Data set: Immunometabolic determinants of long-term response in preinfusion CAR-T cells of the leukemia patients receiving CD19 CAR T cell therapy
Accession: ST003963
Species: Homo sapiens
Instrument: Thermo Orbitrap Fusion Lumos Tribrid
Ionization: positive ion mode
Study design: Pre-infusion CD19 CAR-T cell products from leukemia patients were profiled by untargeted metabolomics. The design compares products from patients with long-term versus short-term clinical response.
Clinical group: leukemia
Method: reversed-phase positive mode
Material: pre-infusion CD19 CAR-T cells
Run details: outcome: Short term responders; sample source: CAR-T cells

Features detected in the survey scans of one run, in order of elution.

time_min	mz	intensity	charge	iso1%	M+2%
9.55	556.442	4.3e5	1	31	-
9.55	131.081	1.5e5	-	-	-
9.55	795.572	1.5e5	-	-	-
9.58	497.344	2.8e5	-	-	-
9.58	229.120	1.8e5	-	-	-
9.58	138.995	1.7e5	-	-	-
9.58	124.092	1.6e5	-	-	-
9.58	135.079	1.6e5	-	-	-
9.59	139.988	1.0e6	-	-	-
9.59	562.395	2.5e5	-	-	-
9.60	165.983	1.5e5	-	-	-
9.61	155.129	9.6e5	-	-	-
9.61	496.340	8.4e5	-	-	-
9.61	150.103	8.2e5	-	-	-
9.61	113.107	7.7e5	-	-	-
9.61	512.416	7.3e5	-	-	-
9.61	140.118	6.8e5	-	-	-
9.61	179.129	5.9e5	-	-	-
9.61	169.145	5.5e5	-	-	-
9.61	217.120	5.3e5	-	-	-
9.61	194.140	5.1e5	-	-	-
9.61	114.102	5.0e5	-	-	-
9.61	139.098	4.8e5	-	-	-
9.61	125.107	4.4e5	-	-	-
9.61	180.124	4.2e5	-	-	-
9.61	154.134	3.9e5	-	-	-
9.61	181.145	3.7e5	-	-	-
9.61	169.108	3.6e5	-	-	-
9.61	196.156	2.3e5	-	-	-
9.61	142.134	2.2e5	-	-	-
9.61	139.123	2.2e5	-	-	-
9.61	220.156	2.2e5	-	-	-
9.61	156.113	1.9e5	-	-	-
9.61	882.490	1.9e5	-	-	-
9.61	127.106	1.8e5	-	-	-
9.61	137.107	1.7e5	-	-	-
9.61	178.134	1.7e5	-	-	-
9.61	219.135	1.7e5	-	-	-
9.61	155.093	1.6e5	-	-	-
9.61	397.332	1.6e5	-	-	-
9.61	746.510	1.6e5	-	-	-
9.62	468.390	1.4e6	1	32	-
9.62	380.337	1.2e6	1	25	-
9.62	130.159	9.2e5	-	-	-
9.62	512.468	6.2e5	-	-	-
9.62	363.311	4.4e5	-	-	-
9.62	688.521	4.4e5	1	33	-
9.62	195.123	4.4e5	-	-	-
9.62	239.149	2.5e5	-	-	-
9.62	742.539	1.6e5	-	-	-
9.62	385.293	1.5e5	-	-	-
9.62	518.322	1.5e5	-	-	-
9.63	336.311	8.2e5	-	-	-
9.63	141.959	6.9e5	-	-	-
9.64	124.052	5.4e5	-	-	-
9.64	319.284	2.5e5	-	-	-
9.64	139.988	1.1e6	-	-	-
9.64	336.326	6.2e5	-	-	-
9.64	644.495	5.1e5	1	40	-
9.64	428.337	3.6e5	1	35	-
9.65	123.080	6.4e5	-	-	-
9.65	202.089	2.2e5	-	-	-
9.66	600.469	5.4e5	1	26	-
9.67	138.102	1.3e6	-	-	-
9.67	165.113	1.2e6	-	-	-
9.67	137.082	8.2e5	-	-	-
9.67	167.129	8.1e5	-	-	-
9.67	182.985	6.7e5	-	-	-
9.67	190.109	6.5e5	-	-	-
9.67	152.118	6.2e5	-	-	-
9.67	142.097	4.5e5	-	-	-
9.67	114.102	4.0e5	-	-	-
9.67	193.145	2.5e5	-	-	-
9.67	166.134	2.1e5	-	-	-
9.67	208.156	1.9e5	-	-	-
9.67	158.092	1.6e5	-	-	-
9.68	556.442	6.4e5	1	31	-
9.70	130.159	1.1e6	-	-	-
9.70	178.286	4.7e5	-	-	-
9.70	191.093	1.5e5	-	-	-
9.71	445.120	1.5e6	1	38	25
9.71	480.157	1.2e6	1	32	27
9.71	512.416	8.0e5	1	32	-
9.71	149.045	4.3e5	-	-	-
9.71	167.055	3.2e5	-	-	-
9.71	225.061	2.9e5	-	-	-
9.71	224.063	2.8e5	-	-	-
9.71	485.113	2.0e5	-	-	-
9.71	275.237	1.8e5	-	-	-
9.71	282.051	1.6e5	-	-	-
9.72	248.059	1.3e6	-	-	-
9.72	281.051	9.6e5	-	-	-
9.72	628.195	8.4e5	1	64	-
9.72	468.390	7.8e5	-	-	-
9.72	322.078	6.7e5	-	-	-
9.72	429.089	4.3e5	-	-	-
9.72	430.089	2.2e5	-	-	-
9.72	451.362	1.6e5	-	-	-
9.72	225.043	1.5e5	-	-	-
9.72	176.106	1.5e5	-	-	-
